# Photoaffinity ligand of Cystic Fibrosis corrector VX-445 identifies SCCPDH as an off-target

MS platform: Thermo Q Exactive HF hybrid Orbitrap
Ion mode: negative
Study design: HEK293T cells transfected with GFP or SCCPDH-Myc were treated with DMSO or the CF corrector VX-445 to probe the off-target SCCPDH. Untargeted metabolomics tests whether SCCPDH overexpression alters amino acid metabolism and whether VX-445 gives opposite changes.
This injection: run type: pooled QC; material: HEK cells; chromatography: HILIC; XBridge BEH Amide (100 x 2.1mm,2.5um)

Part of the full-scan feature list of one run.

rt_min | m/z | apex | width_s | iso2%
2.26 | 130.016 | 1.5e5 | 12 | -
2.26 | 202.019 | 1.3e5 | 9 | -
2.26 | 232.012 | 1.1e5 | 8 | -
2.26 | 166.050 | 7.3e4 | 19 | -
2.26 | 220.029 | 5.3e4 | 9 | -
2.26 | 247.022 | 4.5e4 | 8 | -
2.26 | 176.022 | 5.4e4 | 10 | -
2.26 | 245.029 | 2.8e4 | 8 | -
2.27 | 217.034 | 5.5e4 | 9 | -
2.27 | 246.026 | 5.4e4 | 10 | -
2.27 | 221.026 | 4.9e4 | 11 | -
2.27 | 574.394 | 4.9e4 | 23 | -
2.27 | 526.165 | 1.5e5 | 8 | -
2.27 | 230.033 | 1.1e5 | 7 | -
2.27 | 89.005 | 1.0e5 | 15 | -
2.27 | 73.029 | 4.3e4 | 7 | -
2.27 | 106.040 | 2.0e5 | 1 | -
2.27 | 132.015 | 1.1e5 | 13 | -
2.27 | 220.026 | 3.8e4 | 12 | -
2.27 | 275.037 | 3.4e4 | 6 | -
2.28 | 207.018 | 2.9e4 | 11 | -
2.28 | 229.037 | 2.5e4 | 6 | -
2.28 | 231.029 | 1.4e5 | 7 | -
2.29 | 573.391 | 1.7e5 | 23 | -
2.29 | 178.018 | 3.9e4 | 16 | -
2.29 | 274.040 | 3.2e4 | 6 | -
2.29 | 116.034 | 6.9e4 | 5 | -
2.29 | 136.862 | 2.5e4 | 3 | -
2.30 | 133.009 | 3.3e4 | 16 | -
2.30 | 137.035 | 3.0e4 | 7 | -
2.30 | 203.053 | 2.8e4 | 10 | -
2.30 | 220.065 | 3.0e4 | 7 | -
2.31 | 106.040 | 7.3e4 | 1 | -
2.31 | 93.046 | 2.5e4 | 7 | -
2.33 | 145.050 | 8.4e4 | 12 | -
2.33 | 88.009 | 2.7e4 | 15 | -
2.33 | 259.061 | 3.3e4 | 7 | -
2.34 | 124.121 | 6.3e4 | 5 | -
2.34 | 136.862 | 2.7e4 | 2 | -
2.35 | 171.046 | 3.4e4 | 7 | -
2.36 | 179.014 | 5.1e4 | 15 | -
2.37 | 162.838 | 5.1e4 | 17 | -
2.37 | 160.841 | 5.5e4 | 15 | -
2.37 | 132.012 | 2.7e4 | 16 | -
2.37 | 540.331 | 2.6e4 | 21 | -
2.39 | 135.010 | 7.3e4 | 2 | -
2.39 | 173.045 | 6.4e4 | 7 | -
2.39 | 136.862 | 2.6e4 | 3 | -
2.40 | 161.024 | 2.8e4 | 3 | -
2.41 | 187.042 | 2.4e5 | 2 | -
2.41 | 171.946 | 4.8e4 | 2 | -
2.41 | 246.045 | 4.2e4 | 1 | -
2.41 | 247.042 | 3.6e4 | 1 | -
2.41 | 159.027 | 1.5e5 | 2 | -
2.41 | 201.041 | 8.7e4 | 1 | -
2.41 | 158.031 | 7.5e4 | 2 | -
2.41 | 177.038 | 7.0e4 | 1 | -
2.41 | 237.005 | 6.6e4 | 2 | -
2.41 | 204.033 | 3.6e4 | 1 | -
2.41 | 132.034 | 2.8e4 | 2 | -
2.41 | 259.044 | 2.8e4 | 1 | -
2.41 | 176.041 | 2.5e4 | 1 | -
2.42 | 133.030 | 1.2e5 | 1 | -
2.42 | 275.056 | 7.3e4 | 2 | -
2.42 | 274.060 | 5.4e4 | 1 | -
2.42 | 179.033 | 4.2e4 | 2 | -
2.42 | 236.008 | 3.5e4 | 2 | -
2.42 | 106.040 | 1.5e5 | 1 | -
2.42 | 231.048 | 3.7e4 | 2 | -
2.43 | 232.935 | 3.6e4 | 3 | -
2.44 | 233.044 | 1.2e5 | 2 | -
2.44 | 232.048 | 7.5e4 | 5 | -
2.44 | 303.070 | 3.0e4 | 1 | -
2.44 | 160.029 | 7.3e4 | 8 | -
2.44 | 205.052 | 3.5e4 | 2 | -
2.44 | 176.997 | 4.1e4 | 2 | -
2.44 | 265.019 | 3.3e4 | 1 | -
2.45 | 333.018 | 4.0e4 | 2 | -
2.45 | 144.959 | 3.8e4 | 3 | -
2.45 | 485.338 | 4.6e4 | 3 | -
2.45 | 487.020 | 3.7e4 | 3 | -
2.45 | 283.030 | 3.4e4 | 2 | -
2.46 | 355.020 | 7.0e4 | 4 | -
2.46 | 134.030 | 5.3e4 | 4 | -
2.46 | 269.005 | 2.6e4 | 2 | -
2.46 | 236.971 | 6.2e4 | 3 | -
2.47 | 447.184 | 8.9e4 | 4 | -
2.47 | 130.992 | 7.3e4 | 1 | -
2.47 | 186.411 | 5.7e4 | 8 | -
2.47 | 202.041 | 5.3e4 | 2 | -
2.48 | 448.180 | 1.5e5 | 5 | -
2.48 | 405.017 | 5.7e4 | 4 | -
2.48 | 229.952 | 9.5e4 | 6 | -
2.48 | 760.515 | 1.2e5 | 9 | -
2.48 | 323.013 | 6.8e4 | 7 | -
2.48 | 218.494 | 5.0e4 | 3 | -
2.49 | 339.008 | 9.1e4 | 3 | -
2.49 | 232.975 | 2.3e5 | 10 | -
2.49 | 187.674 | 6.0e4 | 7 | -
2.50 | 90.030 | 1.2e5 | 3 | -
2.50 | 144.991 | 7.7e4 | 10 | -
2.50 | 226.995 | 6.6e4 | 10 | -
2.51 | 234.976 | 8.9e4 | 11 | -
2.51 | 186.999 | 4.4e4 | 7 | -
2.51 | 132.867 | 8.3e4 | 4 | -
2.51 | 209.004 | 5.2e4 | 2 | -
2.51 | 188.949 | 8.4e4 | 10 | -
2.51 | 325.007 | 8.4e4 | 4 | -
2.51 | 134.030 | 6.5e4 | 7 | -
2.52 | 323.007 | 7.6e4 | 10 | -
2.52 | 308.998 | 6.4e4 | 11 | -
2.52 | 433.011 | 4.1e4 | 3 | -
2.52 | 135.026 | 1.9e5 | 14 | -
2.52 | 192.998 | 9.5e4 | 11 | -
2.52 | 319.002 | 5.1e4 | 5 | -
2.53 | 788.546 | 1.0e5 | 9 | -
2.53 | 252.088 | 7.7e4 | 6 | -
2.53 | 233.044 | 6.0e4 | 3 | -
2.53 | 144.959 | 5.3e4 | 10 | -
2.53 | 337.029 | 5.2e4 | 7 | -
2.53 | 232.048 | 5.1e4 | 2 | -
2.53 | 485.338 | 5.0e4 | 4 | -
2.53 | 145.050 | 5.1e4 | 10 | -
2.53 | 239.003 | 5.0e4 | 2 | -
2.54 | 221.012 | 1.4e5 | 9 | -
2.55 | 103.003 | 1.1e5 | 7 | -
2.55 | 401.005 | 4.6e4 | 2 | -
2.55 | 174.059 | 5.7e4 | 6 | -
2.55 | 761.518 | 4.1e4 | 4 | -
2.55 | 200.998 | 4.1e4 | 7 | -
2.55 | 495.028 | 4.0e4 | 2 | -
2.55 | 885.552 | 1.3e5 | 8 | -
2.55 | 413.006 | 3.9e4 | 2 | -
2.55 | 335.014 | 3.1e4 | 16 | -
2.56 | 313.052 | 3.7e4 | 6 | -
2.56 | 100.933 | 6.5e4 | 30 | -
2.56 | 96.970 | 3.3e4 | 2 | -
2.56 | 189.048 | 3.1e4 | 6 | -
2.56 | 386.990 | 2.9e4 | 6 | -
2.57 | 192.989 | 4.3e4 | 31 | -
2.57 | 358.995 | 4.0e4 | 7 | -
2.57 | 208.984 | 2.9e4 | 6 | -
2.57 | 217.011 | 2.6e4 | 8 | -
2.57 | 99.926 | 7.7e4 | 26 | -
2.57 | 218.988 | 4.4e4 | 9 | -
2.57 | 325.008 | 4.3e4 | 4 | -
2.57 | 421.012 | 4.1e4 | 5 | -
2.57 | 485.005 | 3.6e4 | 3 | -
2.57 | 497.024 | 3.4e4 | 8 | -
2.58 | 155.951 | 7.6e4 | 10 | -
2.58 | 431.015 | 4.2e4 | 5 | -
2.58 | 463.022 | 3.8e4 | 6 | -
2.58 | 461.006 | 2.5e4 | 6 | -
2.58 | 150.055 | 5.7e4 | 7 | -
2.58 | 283.001 | 4.5e4 | 9 | -
2.58 | 483.009 | 4.5e4 | 9 | -
2.58 | 244.971 | 4.2e4 | 5 | -
2.58 | 447.027 | 3.7e4 | 21 | -
2.58 | 239.003 | 3.7e4 | 4 | -
2.58 | 333.018 | 3.7e4 | 5 | -
2.58 | 547.021 | 2.9e4 | 9 | -
2.58 | 559.022 | 2.7e4 | 3 | -
2.58 | 557.025 | 2.7e4 | 3 | -
2.58 | 194.993 | 2.6e4 | 2 | -
2.58 | 511.022 | 2.5e4 | 4 | -
2.59 | 437.023 | 4.7e4 | 28 | -
2.59 | 250.995 | 4.1e4 | 43 | -
2.59 | 321.018 | 3.2e4 | 6 | -
2.59 | 417.017 | 3.0e4 | 12 | -
2.59 | 449.023 | 2.7e4 | 9 | -
2.59 | 188.049 | 2.7e4 | 2 | -
2.59 | 341.004 | 7.1e4 | 24 | -
2.59 | 336.993 | 4.2e4 | 9 | -
2.59 | 332.998 | 3.0e4 | 3 | -
2.59 | 459.027 | 2.8e4 | 3 | -
2.59 | 453.018 | 2.6e4 | 13 | -
2.60 | 399.009 | 3.6e4 | 5 | -
2.60 | 371.015 | 3.1e4 | 19 | -
2.60 | 144.041 | 3.1e4 | 4 | -
2.60 | 174.998 | 2.9e4 | 3 | -
2.60 | 418.996 | 2.8e4 | 6 | -
2.60 | 168.066 | 2.0e5 | 12 | -
2.60 | 238.995 | 3.2e4 | 20 | -
2.60 | 513.019 | 2.9e4 | 19 | -
2.60 | 493.012 | 2.9e4 | 8 | -
2.60 | 463.002 | 2.6e4 | 13 | -
2.61 | 196.072 | 4.2e4 | 8 | -
2.61 | 406.996 | 3.6e4 | 4 | -
2.61 | 285.000 | 3.0e4 | 5 | -
2.61 | 369.035 | 2.9e4 | 5 | -
2.61 | 266.084 | 2.6e4 | 5 | -
2.61 | 481.029 | 2.6e4 | 2 | -
2.61 | 266.990 | 2.6e4 | 3 | -
2.61 | 887.567 | 8.5e4 | 8 | -
2.61 | 78.919 | 7.9e4 | 4 | -
2.61 | 205.009 | 3.4e4 | 3 | -
2.61 | 503.016 | 2.8e4 | 6 | -
2.61 | 284.997 | 2.5e4 | 9 | -
2.62 | 173.008 | 2.1e5 | 1 | -
2.62 | 487.020 | 4.0e4 | 27 | -
2.62 | 304.986 | 3.0e4 | 2 | -
2.62 | 80.917 | 1.1e5 | 12 | -
2.62 | 403.021 | 3.2e4 | 4 | -
2.62 | 226.761 | 2.8e4 | 9 | -
2.62 | 274.996 | 2.8e4 | 8 | -
2.62 | 385.010 | 3.5e4 | 2 | -
2.62 | 190.993 | 3.0e4 | 2 | -
2.62 | 440.999 | 3.0e4 | 11 | -
2.62 | 204.989 | 2.9e4 | 9 | -
2.62 | 583.040 | 2.8e4 | 9 | -
2.62 | 230.988 | 2.7e4 | 4 | -
2.63 | 888.570 | 4.6e4 | 6 | -
2.63 | 384.994 | 2.7e4 | 17 | -
2.63 | 380.999 | 2.7e4 | 2 | -
2.63 | 188.049 | 2.6e4 | 3 | -
2.63 | 78.919 | 9.1e4 | 9 | -
2.63 | 189.040 | 3.9e4 | 4 | -
2.63 | 515.015 | 3.5e4 | 5 | -
2.63 | 298.996 | 3.3e4 | 4 | -
2.63 | 451.039 | 3.2e4 | 18 | -
2.63 | 244.985 | 3.1e4 | 4 | -
2.63 | 439.002 | 2.8e4 | 11 | -
2.63 | 348.993 | 2.6e4 | 16 | -
2.63 | 395.034 | 2.5e4 | 2 | -
2.63 | 521.006 | 2.5e4 | 3 | -
2.64 | 545.026 | 3.4e4 | 5 | -
2.64 | 111.008 | 5.4e4 | 2 | -
2.64 | 391.001 | 4.5e4 | 9 | -
2.64 | 339.008 | 4.3e4 | 10 | -
2.64 | 317.007 | 3.6e4 | 21 | -
2.64 | 519.026 | 3.1e4 | 10 | -
2.64 | 537.017 | 2.8e4 | 11 | -
2.65 | 307.002 | 3.6e4 | 12 | -
2.65 | 449.006 | 3.5e4 | 8 | -
2.65 | 533.026 | 2.7e4 | 2 | -
2.65 | 419.033 | 3.2e4 | 6 | -
2.65 | 381.019 | 3.0e4 | 23 | -
2.65 | 338.988 | 2.5e4 | 11 | -
2.65 | 419.015 | 2.7e4 | 3 | -
2.66 | 106.041 | 1.0e5 | 2 | -
2.66 | 495.028 | 2.7e4 | 14 | -
2.66 | 447.009 | 2.6e4 | 9 | -
2.67 | 353.024 | 2.8e4 | 18 | -
2.67 | 527.015 | 2.7e4 | 12 | -
2.67 | 85.029 | 1.2e5 | 5 | -
2.67 | 224.763 | 7.6e4 | 9 | -
2.67 | 356.999 | 4.0e4 | 63 | -
2.67 | 501.036 | 2.9e4 | 4 | -
2.68 | 417.000 | 3.2e4 | 4 | -
2.68 | 214.993 | 3.0e4 | 8 | -
2.68 | 111.008 | 8.9e4 | 4 | -
2.68 | 401.005 | 4.6e4 | 33 | -
2.68 | 154.992 | 3.7e4 | 16 | -
2.68 | 255.006 | 2.9e4 | 4 | -
2.68 | 259.063 | 2.5e4 | 5 | -
2.69 | 233.004 | 3.3e4 | 22 | -
2.69 | 861.552 | 1.2e5 | 13 | -
2.69 | 220.766 | 4.0e4 | 11 | -
2.69 | 563.016 | 3.1e4 | 7 | -
2.69 | 180.812 | 2.7e4 | 12 | -
2.69 | 451.002 | 3.8e4 | 4 | -
2.69 | 194.988 | 3.7e4 | 28 | -
2.69 | 505.011 | 3.1e4 | 12 | -
2.69 | 569.024 | 2.8e4 | 18 | -
2.70 | 833.520 | 3.7e4 | 16 | -
2.70 | 445.012 | 2.6e4 | 12 | -
2.70 | 250.739 | 3.1e4 | 6 | -
2.70 | 180.813 | 3.0e4 | 5 | -
2.71 | 222.764 | 1.0e5 | 12 | -
2.71 | 435.007 | 2.7e4 | 5 | -
2.72 | 130.050 | 1.3e5 | 1 | -
2.72 | 413.025 | 2.7e4 | 10 | -
2.73 | 535.022 | 2.5e4 | 7 | -
2.73 | 221.004 | 2.5e4 | 16 | -
2.74 | 189.057 | 2.3e5 | 2 | -
2.74 | 465.018 | 3.8e4 | 21 | -
2.74 | 111.008 | 3.5e4 | 1 | -
2.74 | 331.022 | 2.6e4 | 11 | -
2.74 | 224.995 | 2.5e4 | 12 | -
2.76 | 864.571 | 6.4e4 | 12 | -
2.76 | 206.789 | 4.7e4 | 8 | -
2.76 | 204.791 | 3.9e4 | 10 | -
2.76 | 208.786 | 2.9e4 | 6 | -
2.76 | 176.817 | 6.3e4 | 13 | -
2.76 | 331.002 | 2.6e4 | 8 | -
2.76 | 89.040 | 6.3e4 | 7 | -
2.76 | 485.005 | 2.5e4 | 8 | -
2.77 | 178.815 | 8.4e4 | 14 | -
2.77 | 415.021 | 3.1e4 | 9 | -
2.77 | 88.040 | 2.3e5 | 5 | -
2.77 | 835.537 | 1.2e5 | 12 | -
2.77 | 242.064 | 4.0e4 | 6 | -
2.77 | 889.582 | 2.8e4 | 8 | -
2.78 | 142.992 | 3.4e4 | 3 | -
2.78 | 197.807 | 2.8e4 | 7 | -
2.78 | 286.996 | 3.9e4 | 9 | -
2.78 | 344.994 | 2.7e4 | 9 | -
2.79 | 180.989 | 4.1e4 | 30 | -
2.79 | 349.013 | 3.5e4 | 6 | -
2.79 | 136.862 | 2.8e4 | 4 | -
2.79 | 836.540 | 5.8e4 | 13 | -
2.79 | 443.016 | 2.9e4 | 18 | -
2.79 | 140.985 | 4.4e4 | 12 | -
2.79 | 223.000 | 3.4e4 | 55 | -
2.80 | 188.061 | 1.3e5 | 11 | -
2.80 | 353.004 | 3.1e4 | 3 | -
2.80 | 271.001 | 2.8e4 | 2 | -
2.81 | 863.568 | 1.3e5 | 11 | -
2.81 | 106.041 | 7.2e4 | 1 | -
2.81 | 134.046 | 2.4e5 | 2 | -
2.82 | 136.862 | 3.3e4 | 2 | -
2.83 | 186.045 | 2.3e5 | 14 | -
2.84 | 190.060 | 3.8e4 | 9 | -
2.84 | 320.998 | 3.1e4 | 30 | -
2.86 | 337.008 | 5.2e4 | 19 | -
2.87 | 178.920 | 6.2e4 | 29 | -
2.87 | 232.935 | 2.6e4 | 24 | -
2.87 | 132.867 | 1.6e5 | 6 | -
2.88 | 228.966 | 9.5e4 | 19 | -
2.88 | 282.953 | 3.6e4 | 14 | -
2.88 | 232.932 | 2.5e4 | 18 | -
2.89 | 189.858 | 4.3e4 | 20 | -
2.90 | 164.835 | 7.4e4 | 19 | -
2.90 | 141.867 | 2.6e4 | 16 | -
2.91 | 132.867 | 1.9e5 | 4 | -
2.91 | 160.841 | 2.2e5 | 4 | -
2.91 | 187.860 | 6.0e4 | 20 | -
2.92 | 162.838 | 2.1e5 | 12 | -
2.92 | 106.041 | 5.5e4 | 1 | -
2.96 | 155.045 | 4.3e4 | 6 | -
2.96 | 301.048 | 2.8e4 | 6 | -
2.97 | 189.033 | 1.9e5 | 3 | 4
2.97 | 132.867 | 1.6e5 | 3 | -
2.97 | 162.022 | 5.2e4 | 6 | -
3.01 | 132.867 | 1.7e5 | 2 | -
3.01 | 265.083 | 9.2e4 | 5 | -
3.02 | 106.041 | 1.1e5 | 1 | -
3.03 | 162.838 | 1.9e5 | 12 | -
3.03 | 135.030 | 8.6e4 | 13 | -
3.03 | 160.841 | 2.0e5 | 13 | -
3.03 | 160.061 | 1.5e5 | 6 | -
3.04 | 174.001 | 4.7e4 | 23 | -
3.07 | 146.982 | 4.1e4 | 23 | -
3.08 | 132.867 | 1.8e5 | 7 | -
3.08 | 192.033 | 2.8e4 | 7 | -
3.09 | 106.041 | 1.8e5 | 1 | -
3.14 | 334.097 | 2.9e4 | 11 | -
3.14 | 106.041 | 4.4e4 | 2 | -
3.15 | 289.068 | 4.5e4 | 13 | -
3.16 | 187.041 | 2.3e5 | 7 | -
3.17 | 157.011 | 9.7e4 | 27 | -
3.18 | 357.055 | 4.5e4 | 13 | -
3.19 | 243.062 | 1.8e5 | 13 | -
3.19 | 333.094 | 2.1e5 | 12 | -
3.19 | 306.058 | 7.5e4 | 15 | -
3.19 | 266.090 | 2.7e4 | 16 | -
3.20 | 279.039 | 1.6e5 | 14 | -
3.22 | 106.040 | 5.5e4 | 1 | -
3.22 | 281.036 | 5.0e4 | 14 | -
3.23 | 162.041 | 5.2e4 | 13 | -
3.23 | 313.098 | 4.6e4 | 15 | -
3.25 | 106.041 | 1.7e5 | 1 | -
3.28 | 302.066 | 1.6e5 | 17 | -
3.28 | 199.022 | 1.2e5 | 16 | -
3.28 | 331.078 | 7.9e4 | 6 | -
3.28 | 106.041 | 5.4e4 | 1 | -
3.28 | 175.024 | 3.6e4 | 6 | -
3.29 | 329.085 | 4.9e4 | 17 | -
3.30 | 354.106 | 1.5e5 | 8 | -
3.30 | 304.063 | 5.4e4 | 16 | -
3.30 | 230.959 | 3.2e4 | 12 | -
3.32 | 106.040 | 3.8e4 | 2 | -
3.32 | 201.088 | 3.9e4 | 6 | -
3.32 | 380.082 | 2.7e4 | 14 | -
3.33 | 197.006 | 1.2e5 | 10 | -
3.33 | 154.995 | 4.0e4 | 14 | -
3.34 | 227.937 | 2.5e4 | 12 | -
3.35 | 106.040 | 4.6e4 | 1 | -
3.37 | 88.012 | 5.0e4 | 10 | -
3.38 | 171.946 | 4.0e4 | 65 | -
3.38 | 200.986 | 3.7e4 | 5 | -
3.39 | 151.025 | 1.6e5 | 13 | -
3.39 | 261.088 | 2.2e5 | 8 | 5
3.47 | 106.040 | 7.7e4 | 1 | -
3.50 | 75.009 | 7.7e4 | 17 | -
3.53 | 106.040 | 5.0e4 | 1 | -
3.54 | 157.036 | 2.0e5 | 13 | -
3.55 | 106.040 | 7.2e4 | 1 | -
3.57 | 170.978 | 3.0e4 | 14 | -
3.59 | 106.040 | 9.3e4 | 1 | -
3.65 | 146.982 | 3.0e4 | 23 | -
3.66 | 106.040 | 4.2e4 | 1 | -
3.68 | 173.045 | 7.7e4 | 7 | -
3.77 | 307.112 | 4.9e4 | 11 | -
3.82 | 116.035 | 3.3e4 | 6 | -
3.84 | 245.114 | 2.5e4 | 7 | -
3.85 | 157.011 | 1.5e5 | 20 | -
3.86 | 201.038 | 1.7e5 | 27 | -
3.86 | 180.973 | 3.1e4 | 11 | -
3.87 | 194.103 | 1.5e5 | 11 | -
